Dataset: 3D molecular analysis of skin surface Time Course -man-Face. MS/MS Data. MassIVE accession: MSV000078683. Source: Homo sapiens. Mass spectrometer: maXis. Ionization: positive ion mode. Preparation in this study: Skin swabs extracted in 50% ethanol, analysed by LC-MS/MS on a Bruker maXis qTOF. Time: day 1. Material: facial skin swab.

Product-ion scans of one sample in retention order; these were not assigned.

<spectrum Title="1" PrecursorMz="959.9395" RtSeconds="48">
<productMz>837.2980 430.1335 147.1162 806.6803 675.3423 394.9958 729.4024 699.8121 860.7552 835.2375 624.2482 892.2958 472.7557 755.8307 808.3091 848.3397 577.6341 724.3103 826.4775 729.5959 770.3394 830.4473 433.7156 485.8401</productMz>
<intensity>100 93 88 67 66 62 60 57 57 52 50 50 48 48 48 43 40 40 28 22 22 22 17 10</intensity>
</spectrum>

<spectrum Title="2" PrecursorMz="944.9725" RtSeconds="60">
<productMz>561.9891 779.4575 413.2706 764.7913 288.2586 570.8942 829.8670</productMz>
<intensity>100 80 49 49 47 37 12</intensity>
</spectrum>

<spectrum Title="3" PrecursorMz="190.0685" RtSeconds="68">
<productMz>146.0636 188.0668 119.9247 170.0645 118.0620 130.1238 132.9611 147.0630 80.0189 110.9495 130.9424 148.9541 175.0975</productMz>
<intensity>100 64 44 41 40 35 33 32 27 27 27 18 12</intensity>
</spectrum>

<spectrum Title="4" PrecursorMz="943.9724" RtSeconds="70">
<productMz>371.1816 880.6570 313.1578 780.8032 875.8441 792.6769 706.9849 731.0690 925.0204 389.7246 928.4376 928.3951 838.5474 740.9662 934.2319</productMz>
<intensity>100 87 79 79 73 69 58 52 50 38 38 35 33 31 25</intensity>
</spectrum>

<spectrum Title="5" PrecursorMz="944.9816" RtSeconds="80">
<productMz>944.9781 488.0270 336.8089 674.9438 703.8612 641.6625 754.9005 615.7836 663.0065 324.0423 855.8104 654.4759</productMz>
<intensity>100 55 53 48 48 45 40 31 21 19 17 6</intensity>
</spectrum>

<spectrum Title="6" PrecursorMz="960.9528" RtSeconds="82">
<productMz>701.5455 458.6855 846.7521 646.8358 800.1084 833.6279 697.9233 735.3649 762.9277 809.9567 913.5440 762.8892 756.9146 514.8093 948.9510 651.4451 271.3292 249.2837 436.0939</productMz>
<intensity>100 98 87 84 82 82 80 73 73 69 64 60 42 38 36 27 13 11 11</intensity>
</spectrum>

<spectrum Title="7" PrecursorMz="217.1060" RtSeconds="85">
<productMz>217.1049 184.9259 197.0233 176.9670 131.9738 174.9816</productMz>
<intensity>100 56 47 46 45 30</intensity>
</spectrum>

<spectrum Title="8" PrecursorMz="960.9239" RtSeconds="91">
<productMz>659.8740 811.3503 780.3644 374.3019 897.6959 899.0919 771.3448 459.1074 914.1393 808.6031 957.9784 722.8914 430.2593 747.3297</productMz>
<intensity>100 71 70 67 64 62 59 52 49 43 43 41 8 8</intensity>
</spectrum>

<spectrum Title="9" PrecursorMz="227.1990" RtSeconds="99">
<productMz>199.0232 225.1130 139.9657 140.9918 163.9359 161.9720 137.0589 204.9603 135.9477 145.9309 183.1144 187.9260 225.0772 191.0025 218.1033</productMz>
<intensity>100 95 79 71 69 63 56 56 55 55 53 50 50 42 13</intensity>
</spectrum>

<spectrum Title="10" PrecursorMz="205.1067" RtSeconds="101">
<productMz>188.0707 115.0574 186.9559 113.9570 146.0610 159.0942 170.0567 119.0696 132.0810 78.8782 130.0658 189.0693 89.0180 187.8741 91.0537 118.0643</productMz>
<intensity>100 32 31 28 26 25 24 21 21 21 21 21 20 19 19 17</intensity>
</spectrum>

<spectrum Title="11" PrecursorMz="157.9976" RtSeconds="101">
<productMz>141.9603 141.0933 111.0396 156.0753 97.0617 130.9628 128.9345 153.9554 135.9403 143.0814</productMz>
<intensity>100 35 33 30 29 26 24 23 21 8</intensity>
</spectrum>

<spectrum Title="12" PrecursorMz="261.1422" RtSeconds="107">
<productMz>203.0327 74.8737 163.0297 245.0904 245.1247 128.9819 132.1062 198.1086 242.2075 243.1345 259.1743 130.0510 132.9013 213.0913 241.0116 91.9790</productMz>
<intensity>100 96 94 92 92 88 84 84 76 67 59 55 25 24 24 10</intensity>
</spectrum>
